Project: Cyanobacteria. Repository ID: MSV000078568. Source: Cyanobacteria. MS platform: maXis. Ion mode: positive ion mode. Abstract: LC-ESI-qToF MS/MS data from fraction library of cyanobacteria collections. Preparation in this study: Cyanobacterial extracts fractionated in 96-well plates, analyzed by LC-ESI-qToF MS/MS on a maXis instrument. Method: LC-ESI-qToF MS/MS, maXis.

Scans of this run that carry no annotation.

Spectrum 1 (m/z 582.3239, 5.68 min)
strong (>30%): 168.1361 208.1307 214.1413 230.1229 235.0954 236.1253 237.1275 244.1363 348.1781 376.1681 409.1780 469.1961 522.2614 525.2692

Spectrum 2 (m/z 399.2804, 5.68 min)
strong (>30%): 199.0720 299.1606 300.1692
medium (5-30%): 144.9827 185.8420 244.1028 251.1611 282.2164 283.2198 283.2578 297.0211 311.2195 394.3806 397.2922

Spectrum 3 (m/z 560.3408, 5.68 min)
strong (>30%): 214.1436 500.2809 502.2791
medium (5-30%): 145.0614 163.0801 168.1372 184.1044 186.1525 196.1315 215.1448 482.2687 484.2521 503.2724 542.2878

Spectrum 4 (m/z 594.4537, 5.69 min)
strong (>30%): 244.1321 296.2211
medium (5-30%): 134.0973 137.0760 205.0976 242.0945 245.1320 266.1278 269.1852 297.2217 355.2209 440.8030 446.5204 462.2660

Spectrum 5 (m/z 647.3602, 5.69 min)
strong (>30%): 582.2778 645.3191
medium (5-30%): 148.0602 148.0805 210.1420 228.1796 230.0968 306.0627 315.1830 329.2492 574.3448 583.2907 587.3556 609.3334

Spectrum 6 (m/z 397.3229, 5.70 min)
strong (>30%): 199.0730 299.1611
medium (5-30%): 98.0339 143.0095 243.0980 254.1861 269.1691 282.2148 283.1890 300.1654 323.2205 379.2826 380.2882 395.2789

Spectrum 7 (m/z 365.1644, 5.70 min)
strong (>30%): 121.0984 146.9951 164.0811 198.1242 248.8859 295.9553 303.1328 309.1774 313.9299 347.2562 348.2646 357.2299 363.1722 363.2260

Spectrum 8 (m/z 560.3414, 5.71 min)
strong (>30%): 168.1375 214.1430 500.2765
medium (5-30%): 112.0754 119.0877 132.1047 145.0631 169.1425 215.1425 250.9339 482.2686 501.2802 502.2746 542.2859

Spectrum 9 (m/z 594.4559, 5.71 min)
strong (>30%): 244.1330 296.2208
medium (5-30%): 135.1004 205.1545 242.0983 243.0994 264.1867 268.2272 270.1885 297.2245 355.2226 376.8434 486.1897 576.3932

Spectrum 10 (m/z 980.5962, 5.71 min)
strong (>30%): 582.2789 583.2825 584.2805
medium (5-30%): 236.1347 421.2299 585.2771
weak (<5%): 227.0559 239.9326 481.2221 522.2605 620.3242 740.4162 774.8623

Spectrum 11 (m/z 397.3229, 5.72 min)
strong (>30%): 199.0726 299.1615 323.2193 379.2826
medium (5-30%): 98.0337 113.0178 254.1888 282.2126 283.1874 284.1896 295.1884 300.1742 311.2252 324.2260

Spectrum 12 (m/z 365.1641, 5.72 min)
strong (>30%): 126.1003 129.9869 158.9748 171.1164 197.1589 219.8689 221.9541 249.0679 275.1399 325.1166 342.7632 360.1431 363.1706 363.2465

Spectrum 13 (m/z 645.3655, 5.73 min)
strong (>30%): 166.1234 210.1497 573.3582 582.2770 587.3537 609.3408
medium (5-30%): 132.1215 148.0520 182.1501 196.1299 245.1701 270.0875 361.1899 611.3369

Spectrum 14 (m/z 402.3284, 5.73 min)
strong (>30%): 193.0534 200.0868 276.9650 283.2636 293.0115 297.3227 299.1594 300.1623 315.0343 325.2206 361.9278 383.2287 399.2911 400.2493

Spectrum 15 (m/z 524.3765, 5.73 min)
strong (>30%): 382.2336 393.3116 506.3963
medium (5-30%): 126.0914 215.0592 290.1774 382.1465 394.3178 450.3125 457.3413 506.3084 507.3940 522.2582 522.3537

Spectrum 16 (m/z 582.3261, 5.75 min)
strong (>30%): 214.1428 236.1253 522.2576
medium (5-30%): 208.1278 235.0938 237.1276 244.1330 348.1762 408.1955 409.1751 410.1774 469.1978 523.2616 524.2580

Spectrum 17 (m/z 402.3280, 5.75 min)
strong (>30%): 142.0478 165.0893 221.0447 238.0648 283.2660 285.2712 300.1704 306.1055 311.2906 356.1357 370.2660 398.2821 400.2146 400.2942

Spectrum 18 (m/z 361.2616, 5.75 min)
strong (>30%): 118.0734 129.0718 139.1501 155.0697 163.0764 222.0636 226.9446 234.1509 243.0960 266.2572 316.1865 340.6550 359.1615 359.7199

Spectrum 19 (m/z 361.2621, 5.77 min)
strong (>30%): 106.0695 159.9573 163.0769 164.0784 269.1486 307.8838 315.1892 325.1631 326.2692 341.1659 341.3092 359.1328 359.2220 359.2635

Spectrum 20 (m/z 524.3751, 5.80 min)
strong (>30%): 382.2355 506.3221 507.3274
medium (5-30%): 359.2436 383.2389 384.2431 393.3106 506.3975 508.3267 509.3449
weak (<5%): 305.1909 364.2195 450.3008 451.2935

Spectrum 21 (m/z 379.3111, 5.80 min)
strong (>30%): 348.2903
medium (5-30%): 111.0813 127.9981 151.0593 152.1451 153.1233 179.1456 206.9399 254.8708 321.1818 334.8807 348.9437 349.2886 377.3845

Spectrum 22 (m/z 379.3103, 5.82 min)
strong (>30%): 348.2904
medium (5-30%): 110.0956 191.1009 237.1114 242.9724 251.9280 315.1828 329.2492 333.2368 347.2657 347.2916 349.3018 357.1888 375.9749

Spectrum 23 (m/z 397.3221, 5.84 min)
strong (>30%): 295.1887 296.1880 394.3310 395.3322
medium (5-30%): 113.0223 199.0749 225.1606 267.1552 280.1604 317.2090 318.2156 329.2491 379.2859 380.2804

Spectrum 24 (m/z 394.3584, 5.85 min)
strong (>30%): 295.1886
medium (5-30%): 178.0925 209.1558 236.1440 258.1537 283.1963 294.1847 305.9041 310.1546 317.2085 328.9243 333.2186 335.1685 365.6858

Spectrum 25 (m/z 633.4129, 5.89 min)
strong (>30%): 109.0955 307.1931 369.1729 372.1989 392.2413 392.8761 396.2201 433.2191 435.1682 484.3528 544.3190 564.5337 597.3478 631.1046

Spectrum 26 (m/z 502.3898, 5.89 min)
strong (>30%): 239.1451 256.1696 466.3304 467.3350 484.3420 485.3450
medium (5-30%): 155.0849 195.1162 197.1340 221.1336 238.1581 257.1737 434.3038 452.3130

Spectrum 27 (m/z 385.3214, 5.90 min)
strong (>30%): 143.0911 148.9559 159.1129 177.1111 188.0376 211.0924 235.0809 255.1313 311.2032 337.2811 340.1965 343.0434 367.1293 383.2764

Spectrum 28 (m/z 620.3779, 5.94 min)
strong (>30%): 100.1135 107.0823 244.1333 258.1531 261.9044 266.0703 266.1091 270.1451 288.1587 361.1933 493.2323 606.2974 607.2512 618.2657

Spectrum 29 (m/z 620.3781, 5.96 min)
strong (>30%): 134.1005 153.0443 210.1563 226.9579 238.0710 256.9651 288.1699 288.9209 355.1649 386.2339 469.7356 515.3951 601.3370 606.3176

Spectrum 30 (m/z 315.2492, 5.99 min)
strong (>30%): 58.0223 106.9937 107.0843 123.1169 136.0478 151.1129 178.0655 183.0417 201.0956 213.8873 214.0969 232.1393 249.1461 286.0022

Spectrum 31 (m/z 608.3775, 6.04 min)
strong (>30%): 258.1484
medium (5-30%): 134.0950 156.0757 206.0786 229.1402 238.0819 293.1474 294.1735 340.1848 355.2199 412.2134 509.2608 510.2712 523.3123

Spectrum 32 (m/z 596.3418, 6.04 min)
strong (>30%): 236.1266 244.1340 245.1386 355.2198 536.2761
medium (5-30%): 105.0512 243.0958 323.1349 362.1918 383.1610 423.2171 451.2244 516.3008 539.2704

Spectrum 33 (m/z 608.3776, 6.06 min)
strong (>30%): 258.1483
medium (5-30%): 134.0950 229.1083 238.0844 251.1239 259.1523 293.1481 355.2208 509.2591
weak (<5%): 156.0786 216.1012 322.1750 340.1884

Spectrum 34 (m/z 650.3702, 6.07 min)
strong (>30%): 145.0901 211.1081 260.9357 271.1434 331.1865 335.1165 424.1782 485.2061 499.1389 610.3538 629.8081 635.2434 647.2965 647.3552

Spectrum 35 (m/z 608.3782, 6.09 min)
strong (>30%): 258.1491
medium (5-30%): 134.0958 229.1082 259.1494 293.1476 340.1880 355.2227 509.2624

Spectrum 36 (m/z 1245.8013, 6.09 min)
strong (>30%): 634.3465 635.3500
medium (5-30%): 636.3516

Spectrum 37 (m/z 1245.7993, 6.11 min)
strong (>30%): 634.3477 635.3488
medium (5-30%): 636.3519

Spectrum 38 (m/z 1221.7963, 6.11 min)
strong (>30%): 610.3491 611.3502 634.3461 635.3503
medium (5-30%): 258.1472 608.3304 609.3378 612.3510 636.3529

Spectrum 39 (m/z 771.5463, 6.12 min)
strong (>30%): 634.3431 768.3795
medium (5-30%): 131.0714 226.9538 258.0863 314.1624 315.2356 321.7310 337.0361 374.2363 375.2533 379.2848 506.2697 592.4404

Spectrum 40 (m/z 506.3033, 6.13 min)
strong (>30%): 470.2885 471.2929 504.2368
medium (5-30%): 164.1064 192.1033 257.2428 299.1886 314.1587 331.1108 335.1352 367.1937 416.2039 445.8974 456.5114

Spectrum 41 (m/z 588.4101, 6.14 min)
strong (>30%): 182.1172 407.2525
medium (5-30%): 134.0961 139.1121 140.0707 183.1211 300.1963 390.2434 408.2553 499.3156
weak (<5%): 180.0959 272.1954 301.1439 301.2032

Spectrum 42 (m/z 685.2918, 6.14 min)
strong (>30%): 559.3251 621.2389 623.2347 639.2507 683.2383 683.4379
medium (5-30%): 297.1715 541.3088 560.3203 603.3140 604.3132 622.2385 624.2320 641.2532

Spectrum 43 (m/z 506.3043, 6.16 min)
strong (>30%): 470.2873
medium (5-30%): 214.0862 257.2313 278.2100 471.2877

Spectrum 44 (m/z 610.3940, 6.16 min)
strong (>30%): 244.1321
medium (5-30%): 134.0958 202.0798 245.1363 258.1478 259.1584 340.1880 355.2219 369.2366 370.2448 524.3179
weak (<5%): 322.1862

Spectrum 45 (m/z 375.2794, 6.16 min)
strong (>30%): 279.2313 301.1469 307.2267 373.2379
medium (5-30%): 126.0243 238.9684 290.1534 293.2736 308.2190 326.1685 327.1936 348.2001 372.1715 373.2757

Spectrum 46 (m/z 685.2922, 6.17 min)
strong (>30%): 683.4312
medium (5-30%): 123.1169 211.0274 245.1325 338.1767 355.2162 375.2469 417.2235 547.3417 559.3365 565.2482 597.3293 648.1709 683.2317

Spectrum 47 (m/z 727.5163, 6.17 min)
strong (>30%): 274.8888 278.0919 281.0566 367.0069 500.2337 507.2638 522.2304 534.6686 549.3408 578.7158 588.3637 612.3571 706.4879 711.2881

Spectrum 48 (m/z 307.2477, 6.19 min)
strong (>30%): 127.0092 149.0213 149.1307 175.1145 179.1055 190.1637 214.1117 250.1682 275.0836 289.1905 296.1879 305.1589 305.2497 305.3053

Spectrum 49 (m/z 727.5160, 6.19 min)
strong (>30%): 159.0400 220.9324 227.1486 233.1138 287.1479 341.2027 481.1868 507.2910 508.2596 525.0996 590.3834 714.0457 724.4832 725.3942

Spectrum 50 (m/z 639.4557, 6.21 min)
strong (>30%): 192.0344 279.0586 359.1843 359.9692 360.2242 364.2771 503.2606 506.2617 514.2440 535.1890 553.2964 577.7830 597.3278 615.3107

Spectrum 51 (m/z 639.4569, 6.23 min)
strong (>30%): 149.0140 174.0495 266.0747 276.8390 307.1997 318.9384 359.1676 359.2345 364.2796 365.1378 365.2857 547.2579 553.2751 636.3270

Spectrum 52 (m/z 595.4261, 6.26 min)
strong (>30%): 147.0791 158.9626 226.9503 244.1312 289.2215 300.1906 327.1570 347.1532 355.2198 382.9239 509.2659 510.2686 537.8244 547.1732

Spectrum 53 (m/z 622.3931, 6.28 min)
strong (>30%): 290.1727 355.1636 486.8691 620.3278
medium (5-30%): 134.0958 216.1394 222.1881 226.9595 244.1240 273.1165 291.1964 482.2158 529.8730 550.3204

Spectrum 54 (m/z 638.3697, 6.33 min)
strong (>30%): 165.0867 182.1140 188.0537 189.0511 191.1775 254.0862 266.0721 322.2127 375.2420 404.1014 417.2478 564.1499 606.2952 636.2741

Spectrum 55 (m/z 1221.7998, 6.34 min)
strong (>30%): 622.3461 623.3499
medium (5-30%): 624.3521

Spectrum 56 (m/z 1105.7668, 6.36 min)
strong (>30%): 506.3239 622.3445 623.3480
medium (5-30%): 507.3217 508.3289 624.3515

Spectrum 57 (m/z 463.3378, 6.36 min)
strong (>30%): 133.0884 171.0657 186.0885 188.0974 200.0275 208.1177 317.2099 337.1308 369.2060 373.1588 410.6846 460.0045 460.7944 461.7817

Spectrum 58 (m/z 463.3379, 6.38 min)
strong (>30%): 127.0360 156.0724 195.1019 234.0686 252.8632 271.1730 328.6637 337.1715 353.1974 375.2408 421.1877 441.1698 449.2610 453.1499

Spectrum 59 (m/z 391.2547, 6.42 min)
strong (>30%): 111.1102 150.0383 174.8956 176.0687 248.9229 319.1192 325.0369 344.3410 353.2269 353.3130 359.2198 360.2064 368.8767 389.2412

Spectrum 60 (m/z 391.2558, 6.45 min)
strong (>30%): 125.1323 149.0238 150.0215 151.0298 180.1456 291.9461 311.8808 331.2216 339.1765 351.2817 360.2146 361.1821 368.2318 389.2326

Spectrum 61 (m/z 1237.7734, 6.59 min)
strong (>30%): 638.3199 639.3218
medium (5-30%): 640.3246
weak (<5%): 623.3469

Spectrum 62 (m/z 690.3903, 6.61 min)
strong (>30%): 622.3461
medium (5-30%): 238.0817 509.2569 623.3533 624.3484
weak (<5%): 119.0180 188.9197 276.1108 317.1425 347.1350 367.2393 416.1996 550.2504 624.8790

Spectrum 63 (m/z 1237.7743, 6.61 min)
strong (>30%): 638.3202 639.3202
medium (5-30%): 640.3225 641.3212
weak (<5%): 622.3443

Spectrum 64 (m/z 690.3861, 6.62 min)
strong (>30%): 622.3469 623.3489
medium (5-30%): 129.9935 216.1057 241.0524 366.9380 375.2513 411.2089 430.9266 509.2508 510.2667 610.0789 624.3511 652.7976

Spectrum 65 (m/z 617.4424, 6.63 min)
strong (>30%): 216.1013 238.0825 385.2688 390.2267 509.2631 600.3629 601.3635
medium (5-30%): 134.0941 139.1119 183.1474 229.1485 386.2738 412.2096 466.2273

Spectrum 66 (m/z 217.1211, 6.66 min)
strong (>30%): 121.0412 130.9982 135.8923 143.9943 158.0650 172.0806 176.1110 194.9822 196.1148 205.1169 215.0850 215.1232 215.1667

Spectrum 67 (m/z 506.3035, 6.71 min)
strong (>30%): 133.0056 166.0904 172.9196 243.1639 253.1510 348.9130 371.9676 470.2829
medium (5-30%): 159.0848 244.0988 390.1306 392.1732 403.2133 503.2686

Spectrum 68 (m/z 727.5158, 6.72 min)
strong (>30%): 375.2498
medium (5-30%): 300.8875 311.2621 317.0075 325.2773 343.0019 354.1926 367.2313 375.3180 376.2564 413.2692 517.1578 594.6595 725.5015

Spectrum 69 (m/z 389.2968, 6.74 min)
strong (>30%): 149.0246 330.9514 331.1651 369.1448 371.2545 387.2536
medium (5-30%): 116.9258 124.0350 181.1137 261.0742 315.1541 324.1912 386.3058 387.1691

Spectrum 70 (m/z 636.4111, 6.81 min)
strong (>30%): 290.1713 369.1785
medium (5-30%): 134.0988 156.0850 226.9538 259.1712 264.9342 280.1304 288.9346 291.1889 387.1891 512.2433 564.3396 634.4543

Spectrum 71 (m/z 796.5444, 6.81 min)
strong (>30%): 133.0839 137.0945 183.1308 298.1021 302.1856 330.9373 348.1967 404.2036 413.2741 522.1808 526.2084 665.2327 739.4739 793.5951

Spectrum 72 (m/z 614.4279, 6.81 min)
strong (>30%): 258.1469 357.2346
medium (5-30%): 134.0950 162.1292 214.0826 222.1825 229.1074 259.1499 273.1004 327.2370 330.8975 371.2564 454.1847 612.4019

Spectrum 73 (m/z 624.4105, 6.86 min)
strong (>30%): 187.1188 226.9536 266.1100 340.0822 355.1623 356.1664 357.1805 479.1326 498.2080 541.8709 622.3405 622.4327
medium (5-30%): 441.2002 457.2235

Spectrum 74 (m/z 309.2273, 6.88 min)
strong (>30%): 121.0961 123.1192 151.1115 221.1472 235.1661 235.9083 248.0921 251.2427 253.2085 258.8700 288.1030 293.1238 305.1802 307.2242

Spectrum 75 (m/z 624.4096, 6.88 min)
strong (>30%): 292.1873 355.1625
medium (5-30%): 273.1207 293.2021 307.1371 309.1999 348.1297 392.2449 432.8957 451.1911 498.2179 504.2567 621.3297 622.3514

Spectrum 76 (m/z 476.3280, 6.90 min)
strong (>30%): 228.9278 252.2122 255.1217 349.8624 351.2969 363.2814 394.9139 415.2143 420.4658 432.0186 437.3051 440.2722 458.2952 473.4483

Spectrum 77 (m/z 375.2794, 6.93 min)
strong (>30%): 129.0650 134.0890 135.0863 262.1236 284.9030 297.1852 309.2051 313.0944 313.1226 326.1685 355.2203 359.2182 363.6559 373.2953

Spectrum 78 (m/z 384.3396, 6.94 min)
strong (>30%): 227.1272
medium (5-30%): 121.0652 123.1147 150.9491 160.9656 165.0894 166.1009 228.1296 229.1234 299.8775 309.2033 333.2379 338.2060 367.2868

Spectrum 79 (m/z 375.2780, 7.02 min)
strong (>30%): 121.1050 167.0669 184.8720 277.9331 288.9247 301.1662 301.2130 304.2635 319.2980 356.6924 357.4369 358.0052 373.2364 373.2955

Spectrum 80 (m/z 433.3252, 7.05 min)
strong (>30%): 135.0818 167.9760 226.9542 227.1458 277.2002 279.1984 311.2930 397.2546 403.1145 415.0359 416.0704 430.2667 431.2583 431.3898

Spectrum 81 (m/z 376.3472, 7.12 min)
strong (>30%): 222.1116 241.9252 255.2270 283.1630 315.1443 315.1902 316.1660 317.9200 351.2974 359.2869 360.3627 362.2464 373.1136 374.2676

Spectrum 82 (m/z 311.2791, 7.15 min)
strong (>30%): 135.1096 169.8667 181.1649 218.8727 220.8734 230.8891 236.0185 241.0404 265.1222 268.0986 275.2786 295.0795 309.1302 309.2101

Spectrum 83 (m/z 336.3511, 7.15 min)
strong (>30%): 301.2912 319.2987
medium (5-30%): 119.0834 136.1200 163.1571 166.1729 184.1691 189.1635 191.1785 193.1917 221.1938 236.2478 237.2276 277.2897

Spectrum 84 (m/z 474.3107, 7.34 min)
strong (>30%): 209.1241 210.1239 215.0651 225.1020 270.9788 281.1404 334.1454 371.1639 410.1733 430.3328 441.2584 449.2534 462.7708 472.2724

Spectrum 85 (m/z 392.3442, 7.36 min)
strong (>30%): 221.1748 222.1805 250.1770 374.3043 375.3053
medium (5-30%): 136.0748 150.0889 192.1358 220.1671 236.1623 238.1764 249.2061 251.1805 290.2094

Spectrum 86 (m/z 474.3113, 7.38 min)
strong (>30%): 161.0967 178.1324 438.2955 439.2994 446.4365

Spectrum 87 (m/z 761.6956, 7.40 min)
strong (>30%): 392.3138
medium (5-30%): 213.0622 220.1632 221.1756 222.1887 262.1740 276.2042 284.1584 374.3068 393.3146 421.8835 669.4389
weak (<5%): 195.1358 348.1490

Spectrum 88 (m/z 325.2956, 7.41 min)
strong (>30%): 119.0818 120.0868 123.0908 127.1082 133.0888 143.0270 155.0751 207.0690 282.0959 285.2803 301.0718 309.2619 322.6962 323.2553

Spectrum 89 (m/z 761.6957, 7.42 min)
strong (>30%): 262.1784 392.3133
medium (5-30%): 135.0058 137.0855 166.0808 191.2332 193.1644 218.1524 263.1776 374.3044 393.2279 393.3152 394.3160 482.3237

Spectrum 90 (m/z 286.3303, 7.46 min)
strong (>30%): 96.0891 130.9646 155.0354 174.0290 182.9265 200.1773 215.0567 219.1057 243.2518 261.1521 265.2620 268.3043 284.1740 284.3281

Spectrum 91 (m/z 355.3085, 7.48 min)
strong (>30%): 120.0649 121.0657 143.1680 225.0515 232.9745 288.9254 304.3088 314.2934 330.1780 336.2999 353.1273 353.2144 353.2605 353.3193
